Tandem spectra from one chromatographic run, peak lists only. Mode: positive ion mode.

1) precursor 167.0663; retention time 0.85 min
84.9578  23
120.9806  47
125.0535  28
130.9677  35
141.0928  33
148.9705  21
148.9875  19
149.9395  14
149.9980  25
151.0951  29
167.0680  100

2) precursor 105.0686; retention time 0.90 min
77.9412  4
105.0688  100

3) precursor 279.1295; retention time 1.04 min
99.0781  21
113.0562  33
116.0655  28
121.0419  23
136.0723  44
141.1164  20
142.0477  22
209.0882  21
217.0674  23
226.2553  17
234.9433  18
240.0347  15
251.0812  27
260.9234  22
263.0831  17
279.1310  100

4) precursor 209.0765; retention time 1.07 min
105.0324  12
148.0845  15
148.1136  21
148.9922  25
149.0627  21
154.9304  23
167.0699  17
167.1497  5
190.0446  22
190.9516  26
191.8029  9
203.0136  27
209.0794  100

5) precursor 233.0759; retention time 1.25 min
86.0960  82
170.9612  85
172.0592  100
182.9387  76
205.9982  100
215.0622  67
225.0616  88
231.1431  45
231.2672  30

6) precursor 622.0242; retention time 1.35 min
209.9731  17
229.9276  15
247.9261  16
289.9486  16
305.1514  29
316.8315  13
369.9626  17
391.0032  16
393.9623  21
413.2812  17
416.9532  28
425.8077  24
449.9842  19
455.3058  16
456.0096  19
501.5388  5
506.9678  12
541.0209  14
543.5918  17
552.7474  8
561.0327  14
602.0047  17
605.9396  19
622.0291  100

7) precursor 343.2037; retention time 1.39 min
173.0901  10
183.0987  100
184.1043  14
203.0599  12
233.0759  11
234.0773  7
266.2550  5
299.0699  9
300.0557  6

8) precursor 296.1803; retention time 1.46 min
95.0853  16
183.0974  100
184.1421  9
185.0242  22
216.9590  10
219.1351  14
231.0494  10
234.0803  9
259.0995  9
267.0452  15
268.9459  12
274.8864  9
275.0911  11

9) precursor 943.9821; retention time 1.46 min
145.0133  5
183.0999  25
421.9825  30
565.9020  16
687.4084  21
688.8137  22
739.1125  14
739.3832  29
762.4885  23
782.1685  5
800.9435  12
860.8174  12
861.6590  19
895.5342  22
942.1816  15
943.9910  100

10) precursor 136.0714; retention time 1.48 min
77.5391  3
136.0717  100

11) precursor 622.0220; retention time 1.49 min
232.9816  20
244.9188  15
245.9421  18
254.9299  17
267.9506  17
283.1558  23
289.9417  14
291.9492  17
351.9567  21
391.9805  16
396.9562  12
411.9747  12
415.9902  14
416.9493  17
426.8234  12
442.9781  17
476.0095  14
478.0015  16
480.6830  26
494.8227  12
496.9691  14
528.8888  12
540.0117  14
554.9034  12
558.0274  18
586.5526  22
610.4090  16
622.0278  100

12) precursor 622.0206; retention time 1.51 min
136.0689  71
212.9238  84
246.9267  100
279.0355  81
307.1164  71
311.9445  52
329.9561  52
352.9561  74
356.8315  45
373.9607  58
393.9818  55
395.9290  90
411.9865  42
455.8666  94
467.0146  52
475.9917  61
476.9959  42
477.9402  45
477.9881  65
524.7791  61
540.0020  77
541.0114  29
559.8961  84
586.8270  48

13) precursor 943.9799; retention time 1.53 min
128.8883  5
224.0977  17
661.3140  14
733.9238  18
756.7580  12
794.9521  16
797.1884  5
810.6608  11
835.0587  5
840.6848  22
941.9123  19
943.9862  100

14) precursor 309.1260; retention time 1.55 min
247.8947  24
291.0651  8
309.1302  100

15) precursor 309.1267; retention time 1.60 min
115.0788  16
139.0516  10
154.9850  12
175.1133  10
176.1320  13
196.0739  18
206.1040  16
212.0153  17
223.1090  16
225.1094  15
251.0274  11
251.1347  12
260.9297  12
267.9244  18
291.1738  15
309.1313  100

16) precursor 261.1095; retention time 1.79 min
99.0800  57
120.0796  51
139.0327  57
170.9740  65
177.0103  100
214.9276  65
220.9840  73
221.8048  38
233.0755  41
243.0333  65
244.0931  62
245.0992  62
251.0808  49

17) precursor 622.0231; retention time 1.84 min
197.0287  24
203.8373  18
204.0905  21
246.9236  20
267.9407  16
269.9395  20
270.9252  18
282.7537  26
311.9621  20
323.1869  14
332.9401  18
333.9656  14
334.8433  17
374.7777  20
379.1818  17
382.1114  15
393.9700  16
398.9663  23
452.9080  25
466.4211  16
469.4236  18
476.0105  20
480.2899  15
519.7140  14
540.0000  17
604.0586  17
608.1132  19
622.0272  100

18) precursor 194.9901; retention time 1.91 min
133.0889  27
136.0296  23
141.9600  24
153.0919  21
156.0531  12
158.9748  22
161.0986  27
176.9820  26
179.0674  17
194.9905  100

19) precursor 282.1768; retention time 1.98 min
101.0662  58
109.0645  44
191.1526  47
199.0633  49
203.0391  63
217.0162  67
223.0963  77
231.0704  42
253.1553  42
259.0352  79
260.9489  44
263.0506  65
265.1607  100
266.9083  65
268.8803  47

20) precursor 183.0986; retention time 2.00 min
93.0727  19
95.0912  16
97.0647  18
97.9693  15
99.0425  16
99.0842  15
107.0484  16
113.9559  16
116.9515  10
125.0580  17
125.9884  10
127.0793  19
131.9747  9
136.0784  14
137.0984  27
141.9635  14
143.9983  9
153.0599  19
155.1067  35
159.9722  33
165.0902  42
167.0983  16
173.0613  18
177.9823  14
180.0334  13
181.0931  14
183.1016  100

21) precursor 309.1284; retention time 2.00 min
76.0054  4
117.0916  18
131.1456  4
165.0684  17
187.0887  19
193.0519  9
195.1716  15
225.0260  20
237.0851  18
248.1333  13
257.0649  8
268.0682  13
289.0914  13
293.2303  16
307.1483  20
309.1327  100

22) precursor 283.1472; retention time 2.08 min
117.0698  30
151.0729  66
191.0616  89
203.9993  55
205.1985  100
223.1297  59
246.1636  55
248.8925  41
253.1362  55
257.1634  59
262.9213  32
265.0666  32
265.1087  41
265.1347  61
265.2385  80
268.2177  32
270.0734  48

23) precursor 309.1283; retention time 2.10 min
116.0723  28
161.0934  17
195.0964  22
203.0392  17
239.0576  22
241.1497  11
243.1113  14
250.0598  15
271.1384  15
273.1160  10
281.0518  13
293.1754  16
301.1017  18
307.1585  7
307.2178  13
309.1298  100

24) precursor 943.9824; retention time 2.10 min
367.1526  28
465.2048  11
472.2282  20
475.6662  11
519.3328  28
520.9589  26
566.2571  16
596.3647  5
649.1561  24
689.8121  12
758.9125  14
777.1414  10
780.9100  16
795.1093  22
825.7619  12
829.1073  17
879.7339  9
902.3047  16
916.6945  12
933.3386  8
940.4827  12
940.8613  24
943.9899  100

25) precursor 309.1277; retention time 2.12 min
76.0227  15
125.0201  17
127.0366  21
223.0288  17
233.0272  11
239.0176  20
244.0905  19
245.0559  13
252.9338  18
261.0264  15
277.9589  9
291.1273  18
293.1210  16
307.1568  18
309.1322  100

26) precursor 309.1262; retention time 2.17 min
106.0678  18
123.0816  21
135.1045  17
158.9924  22
175.1161  32
177.1167  23
178.0482  21
197.0038  21
214.1318  21
220.0234  30
228.1316  18
229.0710  21
251.0750  22
254.9682  29
266.3298  8
270.8698  12
274.0814  12
278.9726  20
283.0219  20
290.8853  28
293.1245  18
293.1518  12
300.6874  22
301.0985  14
307.1483  22
309.1308  100

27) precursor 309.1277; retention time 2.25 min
113.0603  10
121.0703  11
121.0988  12
139.1126  10
145.0515  13
152.0438  10
159.1027  11
193.0350  11
198.9846  8
208.0928  7
221.7694  10
228.1012  19
248.9555  8
249.1441  10
250.1163  12
258.0648  18
268.0775  18
278.1081  10
280.9716  10
281.0917  18
287.9713  12
305.0921  15
307.1620  12
309.1314  100

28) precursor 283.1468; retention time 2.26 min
109.0625  60
135.0001  45
140.0420  62
143.1058  64
164.9684  14
180.9910  38
193.0156  52
223.0583  62
233.9034  60
239.1452  55
246.1418  43
247.0863  52
265.1121  45
265.1413  100
267.1165  71
276.8972  69
279.0853  45
281.1451  50

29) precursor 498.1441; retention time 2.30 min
115.0447  22
133.0497  33
158.9940  19
170.0559  28
185.0815  100
186.0820  34
187.0095  19
227.0896  21
232.0554  24
238.1163  19
239.0514  19
239.1253  32
243.1765  19
248.0628  22
251.1348  25
259.0624  19
277.0730  23
295.0778  21
301.0636  19
306.0739  20
317.1245  26
325.0764  21
340.0930  27
403.0844  41
437.2002  23
453.2005  22
454.1294  23
480.1285  23

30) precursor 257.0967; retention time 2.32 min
102.0717  14
112.0841  13
121.0549  15
123.1167  15
145.0347  15
163.0759  16
165.0553  15
165.0887  15
174.0895  15
198.9593  11
209.1138  15
210.1114  17
220.9427  11
221.1173  14
247.1644  9
251.0651  14
257.0992  100

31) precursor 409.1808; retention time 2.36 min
110.0715  13
157.0996  10
202.0501  12
212.9502  9
213.0751  8
213.1071  9
227.1309  13
229.1251  9
235.0838  11
238.9129  13
251.1349  8
251.1601  15
268.1136  10
278.1714  8
297.0757  9
305.1097  9
308.0597  10
310.1359  8
332.8458  9
347.1403  9
363.1304  12
376.9091  8
389.9054  9
392.1935  11
393.1524  9
400.2603  13
407.2030  13
409.1839  100

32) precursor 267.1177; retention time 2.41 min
95.0289  28
95.1299  19
117.0225  17
126.9154  21
131.9700  18
141.1471  28
182.0106  26
191.1003  30
196.1212  24
209.0794  39
215.0037  33
221.0760  23
221.1174  15
221.1530  19
231.0583  24
249.1493  27
258.0457  25
259.0576  14
263.0184  16
267.1208  100

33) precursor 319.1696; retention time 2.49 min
105.0324  19
159.0776  22
181.0768  19
191.0838  17
194.9127  23
195.0990  21
197.1181  19
201.0971  19
211.0479  23
211.0826  23
232.0765  19
232.1372  16
237.1246  23
238.0424  19
247.0425  19
249.1378  15
254.9901  22
258.1545  25
260.1485  32
267.1589  19
273.0665  15
275.0809  24
275.1239  16
281.1619  13
286.1594  13
299.1936  17
317.1647  18
319.1708  100

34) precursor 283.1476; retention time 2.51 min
121.1076  7
139.0493  6
139.0704  6
165.1015  8
167.1421  7
183.1057  7
197.0175  6
205.0475  6
209.0679  8
211.0913  10
218.0690  17
222.1759  11
223.1030  7
223.1358  7
226.0157  7
231.0311  6
247.1364  7
251.0864  9
251.2326  8
252.0856  8
264.0821  6
265.1396  31
266.1551  8
267.1531  7
269.9231  8
281.1378  7
281.1653  8
283.1516  100

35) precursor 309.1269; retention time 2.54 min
97.0392  13
111.1124  11
128.9880  6
159.1030  9
205.0250  15
205.0963  11
257.1448  13
268.0324  9
286.9723  8
293.1758  12
299.0356  11
305.3327  6
307.1344  12
307.1693  12
309.1299  100

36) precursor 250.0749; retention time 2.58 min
87.0484  50
88.0453  50
99.0305  33
107.0490  100
115.0385  49
117.0935  49
119.0867  31
145.0371  33
146.0365  31
149.0214  47
163.0073  43
163.0505  49
163.1115  37
184.0555  46
186.0547  51
193.0654  44
202.8320  47
217.0409  42
217.1494  26
218.9816  36
219.0096  43
219.0493  37
221.0434  36
225.0974  43
237.0305  46
237.0571  29
238.1036  35
240.1425  32

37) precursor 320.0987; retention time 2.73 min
97.0549  30
143.1042  33
155.0199  32
155.0720  29
159.0929  32
160.0917  28
161.0531  25
167.0705  28
193.0187  28
195.1049  27
203.1785  26
204.0481  38
209.0308  30
214.0823  32
215.0566  31
225.0052  30
227.1041  30
236.0820  29
247.0053  26
249.0879  27
249.1117  29
263.1060  32
269.0211  43
271.0506  100
301.0156  30
301.0561  83
302.0694  28
320.1010  46

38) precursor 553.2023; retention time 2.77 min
181.0502  39
182.0455  18
187.0150  14
239.0877  17
240.1055  15
241.1373  14
250.1164  14
266.0793  19
275.0777  13
280.0844  14
306.1192  17
307.1514  19
326.0681  16
334.1548  14
335.0072  14
335.0911  18
335.1400  18
336.1162  13
337.1040  100
338.1039  28
359.1150  14
372.1069  17
379.0887  18
419.0459  18
455.4077  14
462.9652  16
471.1208  18
551.0911  16

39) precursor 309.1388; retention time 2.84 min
99.0841  14
117.0958  15
123.1190  14
139.0517  14
165.1246  9
177.0371  11
181.0527  11
204.1332  18
218.0720  10
221.1412  12
241.1077  9
243.1144  14
247.0238  11
257.1987  18
265.1901  11
267.1590  11
270.1129  12
280.0678  9
290.1485  12
290.1790  7
293.0356  12
293.0800  11
293.1823  16
294.0456  8
307.1492  8
307.3679  17
309.1366  100

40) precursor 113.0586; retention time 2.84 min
112.0758  9
113.0593  100

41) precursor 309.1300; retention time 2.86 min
101.0582  18
107.0832  18
122.0429  15
157.9792  25
169.1250  18
178.0771  16
180.0704  16
181.0462  28
181.0874  21
185.0076  21
218.9902  24
231.1065  18
243.1110  18
249.0464  16
257.0483  25
262.9277  15
271.1380  21
273.0465  17
273.2638  25
277.0607  18
287.9271  17
292.1360  16
295.0569  19
299.0717  16
299.1348  17
304.1221  16
307.1472  27
309.1306  100

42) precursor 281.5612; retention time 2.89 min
112.1179  28
123.0372  19
137.0930  21
139.0023  24
140.0679  18
159.0524  21
179.0752  20
181.0486  100
182.0494  20
200.0705  22
201.0030  23
202.0160  21
206.0382  22
219.0641  18
227.0677  18
237.0351  27
239.0304  24
239.0882  19
243.1050  18
256.0565  17
263.9234  24
264.1564  21
265.0927  18
265.1251  26
265.1478  29
270.0572  21
279.0654  21
279.0887  22

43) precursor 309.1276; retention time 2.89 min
87.0484  13
97.0273  19
111.1227  19
135.0788  16
138.0624  12
152.0463  15
167.0416  11
167.0702  13
177.0078  12
181.0483  30
181.1036  15
183.0491  12
197.0706  14
205.0805  20
205.1159  15
220.0201  16
233.1183  11
234.9920  13
237.0326  13
239.0020  15
262.1535  12
277.0563  13
279.0621  20
295.0742  20
299.1178  14
307.0710  13
307.1164  12
309.1295  100

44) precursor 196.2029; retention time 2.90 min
136.0736  6
154.0863  5
158.9671  6
161.0933  6
174.9683  7
176.9814  5
179.0645  4
179.1125  5
179.9851  10
185.0321  6
196.2049  100

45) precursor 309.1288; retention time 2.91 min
106.0718  12
116.0164  12
151.8769  8
167.0725  12
175.0395  12
181.0473  12
193.0489  9
230.9281  10
233.1578  10
237.0419  8
243.1236  10
249.0927  11
251.0905  13
255.1937  10
258.1033  12
266.1735  12
268.1559  11
270.0703  10
270.8924  10
273.0435  10
285.0555  10
286.0314  7
288.0998  10
289.1384  8
290.1518  12
301.1327  12
307.2840  7
309.1316  100

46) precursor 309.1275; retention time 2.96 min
99.0800  72
118.0089  77
123.0813  57
125.0956  62
133.0840  79
139.0538  57
141.9952  66
143.1056  68
155.0220  57
159.1176  55
162.9919  53
181.0517  100
181.1222  57
182.0453  55
185.1295  66
195.0682  70
207.1056  62
213.0777  72
230.1991  68
233.1454  53
247.1643  53
248.0919  68
267.1586  55
270.9937  53
287.0424  68
288.0690  64
291.1377  57
295.0500  62

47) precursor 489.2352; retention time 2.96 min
89.0609  42
93.0513  47
103.0771  100
131.0677  44
137.0182  45
147.0997  39
163.0722  45
197.0480  39
226.1292  42
235.1536  36
263.0568  49
267.1588  45
281.1148  45
297.0641  49
298.1161  45
311.0830  36
323.1471  36
336.0099  52
347.1307  39
381.1149  50
408.7909  41
419.1432  42
426.1523  50
431.2363  44
461.2480  45
474.3009  49
475.1183  49
487.2032  47

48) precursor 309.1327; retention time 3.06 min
99.0425  10
113.0626  10
116.0723  10
141.1331  8
149.0946  8
160.0815  9
167.0367  12
176.9869  10
177.0849  7
180.0788  7
183.1006  7
195.0687  10
219.0644  11
229.0589  8
230.0667  9
235.0839  8
237.0912  9
257.1894  10
262.1184  9
263.1084  11
278.0454  9
287.0734  8
288.0866  11
291.0985  8
291.2557  11
292.1468  8
307.1542  13
309.1291  100

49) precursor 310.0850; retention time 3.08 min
85.0314  47
101.0584  49
105.0694  55
124.0379  47
125.0937  58
136.0762  53
140.9865  47
143.0084  64
149.0363  55
175.1083  64
190.0422  64
191.0346  55
196.0101  47
202.0475  81
205.0478  58
212.9940  47
217.0061  49
218.0223  55
232.0405  64
235.0877  68
236.1142  57
239.0025  53
249.0880  51
251.1036  51
264.1213  49
291.0988  60
293.1793  66
308.1625  100

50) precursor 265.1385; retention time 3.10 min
95.0873  12
121.1033  10
125.0958  8
157.0821  12
164.9967  13
165.0479  11
167.0521  9
176.0898  12
189.1317  8
191.1058  10
193.0822  9
205.0800  18
205.1246  9
209.0623  9
210.8832  13
217.0910  15
219.0997  9
221.1502  10
244.1185  10
245.0715  11
246.0752  19
246.1014  12
247.1929  11
248.0516  12
249.1160  9
249.1537  8
263.0283  9
265.1388  100

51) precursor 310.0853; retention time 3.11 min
105.0672  36
111.0997  43
128.9811  60
137.1351  72
167.1087  45
176.9789  62
181.0475  47
185.1163  57
190.1354  34
191.0564  64
193.1597  60
197.1351  60
204.0678  43
211.0827  68
213.1246  68
227.0559  49
237.0894  49
245.0753  66
246.0795  45
247.0270  49
249.1443  57
250.0851  98
263.0703  45
291.0403  53
291.0993  66
292.0805  60
295.1669  32
308.1534  100

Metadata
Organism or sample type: Homo sapiens
Acquired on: maXis
Preparation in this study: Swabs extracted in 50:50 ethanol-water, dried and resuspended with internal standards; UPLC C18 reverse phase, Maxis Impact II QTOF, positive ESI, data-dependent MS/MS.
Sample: method: reverse phase C18, positive ESI, Maxis Impact II; time: Week 4; clinical group: healthy; material: skin swab, armpit
Study: Lululemon clothes study
MassIVE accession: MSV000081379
